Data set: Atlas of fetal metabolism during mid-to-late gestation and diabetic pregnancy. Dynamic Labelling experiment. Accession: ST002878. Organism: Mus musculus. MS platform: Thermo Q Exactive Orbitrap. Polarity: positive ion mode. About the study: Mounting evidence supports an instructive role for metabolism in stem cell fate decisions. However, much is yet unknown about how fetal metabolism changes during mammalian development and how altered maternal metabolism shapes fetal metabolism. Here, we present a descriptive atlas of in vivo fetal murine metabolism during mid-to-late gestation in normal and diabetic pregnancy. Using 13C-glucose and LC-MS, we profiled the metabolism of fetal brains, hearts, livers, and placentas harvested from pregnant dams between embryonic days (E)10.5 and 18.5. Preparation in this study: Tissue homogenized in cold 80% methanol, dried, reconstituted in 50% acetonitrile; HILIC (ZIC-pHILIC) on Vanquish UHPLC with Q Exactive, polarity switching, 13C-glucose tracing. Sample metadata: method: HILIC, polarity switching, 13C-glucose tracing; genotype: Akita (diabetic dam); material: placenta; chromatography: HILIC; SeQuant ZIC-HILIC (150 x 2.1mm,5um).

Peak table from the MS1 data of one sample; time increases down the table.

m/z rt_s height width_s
264.158 750 2.2e3 24
117.102 753 1.6e4 30
318.937 753 9.0e3 147
396.914 753 5.8e3 123
422.865 753 5.2e3 91
378.873 753 3.9e3 102
101.079 753 3.2e3 165
157.122 753 2.7e3 82
81.045 753 2.4e3 17
180.963 753 2.3e3 14
225.122 753 2.3e3 27
137.045 753 2.2e3 24
664.782 757 2.6e4 30
103.087 757 7.6e3 44
316.187 757 4.7e3 78
240.917 757 4.1e3 113
72.045 757 2.8e3 30
317.941 757 2.8e3 82
292.034 757 2.6e3 34
366.039 760 2.8e4 14
304.065 760 2.4e4 14
388.021 760 1.7e4 14
194.098 760 5.6e3 27
195.137 760 3.0e3 154
375.901 760 2.7e3 34
234.064 760 2.4e3 17
206.151 764 4.0e4 24
93.070 764 3.5e3 118
256.983 764 3.2e3 98
256.932 764 2.8e3 47
84.081 767 7.6e4 10
112.076 767 9.0e3 175
362.896 767 3.0e3 24
187.096 767 2.2e3 24
165.090 771 2.7e3 81
147.105 774 3.8e4 20
130.080 774 2.5e4 10
333.016 774 6.8e3 33
113.109 774 6.0e3 47
212.127 774 5.9e3 60
571.089 774 5.4e3 20
401.245 774 4.0e3 90
252.143 774 3.9e3 33
186.185 774 3.8e3 144
80.025 774 3.7e3 201
96.064 774 3.7e3 327
110.104 774 3.3e3 47
388.252 774 2.8e3 115
185.068 777 6.7e4 17
184.090 777 5.0e4 23
212.084 777 4.9e4 36
207.050 777 4.6e4 23
112.076 777 3.9e4 20
101.107 777 3.2e4 23
315.199 777 2.4e4 17
465.126 777 2.0e4 20
311.034 777 1.8e4 27
212.081 777 1.7e4 36
363.045 777 1.6e4 27
479.121 777 1.4e4 17
385.027 777 1.4e4 30
111.092 777 1.3e4 23
337.181 777 1.2e4 13
413.162 777 1.0e4 13
189.081 777 9.9e3 17
212.111 777 9.6e3 30
417.121 777 8.7e3 13
273.067 777 8.4e3 23
469.013 777 8.4e3 20
170.091 777 7.7e3 20
435.144 777 7.4e3 13
633.212 777 7.2e3 17
415.129 777 6.7e3 13
238.179 777 6.1e3 33
169.102 777 5.6e3 17
202.646 777 5.3e3 20
313.013 777 4.7e3 26
225.089 777 4.5e3 23
389.011 777 4.3e3 26
240.170 777 4.1e3 180
262.142 777 3.6e3 40
151.085 777 3.5e3 40
255.231 777 3.2e3 40
148.109 780 5.9e4 20
147.107 780 4.9e4 17
399.155 780 4.8e4 20
147.106 780 4.7e4 20
147.118 780 4.4e4 17
402.163 780 3.1e4 23
85.084 780 2.9e4 20
130.090 780 1.7e4 27
147.120 780 1.7e4 17
131.083 780 1.6e4 23
567.241 780 1.3e4 17
423.181 780 1.2e4 20
152.067 780 1.2e4 20
375.136 780 1.1e4 13
289.052 780 1.1e4 20
553.114 780 1.1e4 13
285.068 780 8.7e3 20
207.091 780 8.5e3 20
307.050 780 7.3e3 26
85.065 780 7.1e3 37
481.014 780 7.0e3 23
425.019 780 5.9e3 20
424.144 780 5.5e3 26
229.073 780 4.4e3 13
213.123 780 4.3e3 413
340.189 780 3.9e3 17
129.127 780 3.6e3 121
215.102 780 3.6e3 144
137.065 780 3.6e3 67
445.118 780 3.5e3 156
299.257 780 3.1e3 57
236.080 780 3.1e3 60
279.100 780 2.7e3 27
206.066 780 2.4e3 60
143.039 784 6.9e4 74
214.646 784 1.9e4 23
247.042 784 1.2e4 30
502.996 784 1.1e4 30
258.109 784 8.6e3 23
445.163 784 8.2e3 37
171.100 784 5.6e3 83
203.149 784 4.9e3 16
99.092 784 4.7e3 36
620.964 784 4.6e3 23
354.998 784 4.2e3 37
97.040 784 3.5e3 76
183.137 784 3.5e3 163
133.086 784 3.4e3 142
192.073 784 3.2e3 17
128.070 787 3.4e4 53
297.040 787 2.9e4 33
337.032 787 1.8e4 40
505.119 787 6.6e3 23
403.003 790 1.0e4 43
353.005 790 3.8e3 23
124.075 794 3.8e3 17
212.116 794 3.7e3 43
143.039 797 8.1e4 13
112.109 797 5.9e3 13
421.171 797 2.8e3 29
185.128 800 1.4e4 23
202.068 800 4.8e3 13
179.128 804 4.2e4 26
369.248 804 1.1e4 26
113.109 804 5.4e3 46
146.925 804 4.7e3 220
317.996 804 4.1e3 193
187.107 804 3.0e3 16
316.187 804 3.0e3 23
130.122 804 2.4e3 16
175.109 807 5.8e4 26
357.248 807 3.8e4 23
146.165 807 1.3e4 785
174.123 807 9.0e3 20
404.857 807 5.4e3 163
240.917 807 4.6e3 180
256.058 807 4.3e3 223
168.946 810 2.7e4 190
175.107 810 2.0e4 20
226.903 810 9.9e3 147
180.073 810 9.4e3 16
175.102 810 8.5e3 20
380.872 810 4.6e3 67
264.888 810 4.3e3 153
209.059 810 4.3e3 70
126.055 810 4.2e3 100
175.084 810 4.2e3 13
260.170 810 3.5e3 16
137.024 810 3.3e3 20
426.838 810 3.3e3 70
346.879 810 3.3e3 23
140.081 810 3.2e3 20
87.044 810 2.7e3 100
219.082 813 7.0e4 16
144.927 813 6.5e4 203
386.205 813 6.1e4 20
234.917 813 4.4e4 163
157.108 813 3.5e4 23
274.909 813 2.8e4 154
179.089 813 2.6e4 16
219.108 813 2.3e4 16
70.065 813 2.3e4 23
178.129 813 1.7e4 23
114.102 813 1.6e4 26
241.063 813 1.3e4 16
259.074 813 1.2e4 16
213.074 813 1.2e4 16
340.880 813 1.1e4 137
325.045 813 1.0e4 20
253.095 813 9.3e3 16
290.883 813 7.9e3 53
326.880 813 6.7e3 73
131.129 813 5.8e3 20
179.132 813 4.3e3 20
356.854 813 4.0e3 50
246.921 813 4.0e3 154
165.090 813 3.9e3 26
74.023 813 3.7e3 20
202.885 813 3.7e3 70
212.164 813 3.5e3 26
155.081 813 3.4e3 23
388.252 813 2.9e3 63
156.042 813 2.3e3 23
175.131 817 1.9e4 23
252.024 817 1.3e4 120
235.056 817 8.6e3 16
300.884 817 6.6e3 150
366.872 817 6.5e3 140
184.919 817 5.9e3 100
266.896 817 5.6e3 97
150.112 817 5.0e3 336
154.044 817 4.7e3 772
70.064 817 4.3e3 26
153.065 817 4.3e3 30
87.079 817 4.2e3 13
188.128 817 3.9e3 36
97.076 817 3.7e3 40
369.021 817 3.6e3 140
198.123 817 3.4e3 194
265.917 817 3.1e3 26
73.064 817 2.9e3 36
250.891 820 1.0e4 143
175.090 820 8.8e3 20
175.145 820 7.1e3 33
476.849 820 3.9e3 77
183.138 820 3.8e3 47
140.107 820 3.0e3 43
242.877 820 2.8e3 26
104.103 823 5.8e4 20
104.110 823 5.5e4 27
104.102 823 2.6e4 20
244.932 823 1.2e4 312
104.095 823 1.1e4 17
296.050 823 8.4e3 183
357.987 823 3.7e3 73
128.082 823 3.0e3 234
110.104 823 3.0e3 74
104.112 826 2.6e4 27
186.911 826 1.9e4 130
104.113 826 1.5e4 30
112.108 826 8.5e3 46
104.114 826 7.6e3 27
104.121 826 5.7e3 17
362.021 826 5.7e3 137
332.867 826 4.9e3 27
104.098 826 4.7e3 17
164.920 826 4.6e3 170
104.093 826 4.4e3 17
182.084 826 3.9e3 20
327.077 826 2.6e3 20
145.097 826 2.6e3 33
106.111 830 2.4e4 23
304.898 830 1.4e4 246
279.100 830 4.0e3 13
163.038 830 3.6e3 13
314.178 830 3.3e3 73
299.257 830 3.3e3 20
544.802 830 3.1e3 17
104.103 833 8.0e4 23
151.625 833 6.2e3 27
344.891 833 5.9e3 190
93.070 833 3.5e3 40
370.184 833 2.6e3 26
112.108 837 8.4e3 34
72.045 837 3.8e3 67
113.096 837 2.7e3 40
113.109 843 4.6e3 40
446.844 843 3.0e3 23
143.070 843 2.2e3 27
322.909 850 6.3e3 167
421.171 850 3.6e3 34
445.162 850 3.4e3 34
124.937 850 3.2e3 44
115.964 850 2.9e3 14
202.068 853 7.2e3 342
126.055 853 3.7e3 37
193.001 853 2.5e3 24
134.117 857 1.5e4 27
229.154 860 3.6e3 17
101.079 860 2.7e3 61
179.106 860 2.5e3 24
189.123 864 9.1e3 23
278.902 864 8.2e3 233
123.594 864 7.5e3 24
140.959 864 6.5e3 184
247.177 864 6.3e3 17
268.162 864 6.3e3 20
218.936 864 5.1e3 253
202.933 864 4.9e3 197
300.927 864 4.0e3 94
290.170 864 3.9e3 17
199.143 864 2.7e3 34
404.173 867 2.3e4 40
212.081 867 1.1e4 61
212.127 867 4.6e3 51
194.077 867 4.5e3 30
193.158 867 3.5e3 181
243.935 867 3.4e3 134
191.163 867 3.2e3 147
140.107 867 3.2e3 134
322.866 867 3.1e3 44
199.096 867 3.1e3 24
194.136 867 2.5e3 33
189.143 870 1.7e4 27
189.141 870 1.3e4 23
273.141 870 1.0e4 23
400.221 870 1.0e4 30
233.097 870 5.8e3 17
122.071 870 4.6e3 61
148.060 870 3.4e3 170
137.070 870 3.3e3 23
213.184 870 3.0e3 30
96.045 870 3.0e3 137
166.086 870 3.0e3 104
255.230 870 2.8e3 24
233.149 874 7.3e4 27
144.113 874 5.5e4 20
190.131 874 3.4e4 23
234.133 874 3.1e4 23
254.169 874 2.8e4 23
239.169 874 2.1e4 23
211.116 874 1.7e4 20
172.107 874 1.6e4 27
256.176 874 1.6e4 27
198.112 874 1.5e4 33
131.118 874 1.3e4 27
318.938 874 1.2e4 558
133.124 874 6.1e3 17
265.110 874 6.0e3 44
240.153 874 5.9e3 23
252.157 874 4.4e3 17
462.245 874 3.7e3 17
355.132 874 3.7e3 13
452.319 874 3.2e3 147
262.142 874 2.9e3 50
215.138 877 1.9e4 27
189.127 877 1.5e4 17
382.875 877 9.8e3 223
221.158 877 5.0e3 20
203.052 877 5.0e3 528
216.122 877 4.8e3 30
126.102 877 4.6e3 40
303.902 877 4.0e3 183
212.074 877 3.9e3 214
89.108 877 3.0e3 40
156.974 877 2.6e3 17
396.914 880 7.2e3 303
113.109 880 4.4e3 262
344.226 880 3.5e3 460
155.081 880 2.8e3 94
165.090 880 2.6e3 57
249.184 880 2.4e3 47
168.101 880 2.3e3 33
544.804 883 3.2e3 44
192.122 887 7.7e3 33
133.101 887 3.9e3 342
186.185 887 3.2e3 33
357.988 887 3.1e3 64
381.878 887 2.7e3 20
371.314 887 2.5e3 67
223.095 887 2.5e3 23
112.116 890 7.4e3 227
99.081 890 2.8e3 27
187.096 890 2.6e3 43
167.142 890 2.4e3 20
252.664 894 4.9e3 27
280.095 894 3.9e3 263
212.164 894 3.2e3 177
126.054 894 2.9e3 60
223.168 894 2.8e3 27
111.092 894 2.6e3 30
161.050 894 2.5e3 54
399.143 897 4.2e3 270
171.100 897 3.4e3 77
380.872 897 3.2e3 60
620.789 897 2.8e3 70
206.066 897 2.6e3 17
131.081 897 2.4e3 43
164.128 900 4.1e3 27
120.055 900 2.8e3 74
113.096 900 2.7e3 70
250.999 900 2.4e3 110
159.076 900 2.4e3 20
98.984 904 2.5e3 40
110.105 907 2.7e3 80
212.061 910 3.3e3 37
81.045 910 2.4e3 34
112.108 914 5.7e3 40
193.001 914 2.5e3 27
319.937 914 2.4e3 37
149.132 914 2.4e3 27
103.087 917 2.7e3 40
152.070 917 2.7e3 40
454.813 917 2.6e3 30
120.102 917 2.3e3 77
231.133 917 2.3e3 37
439.839 921 4.1e3 319
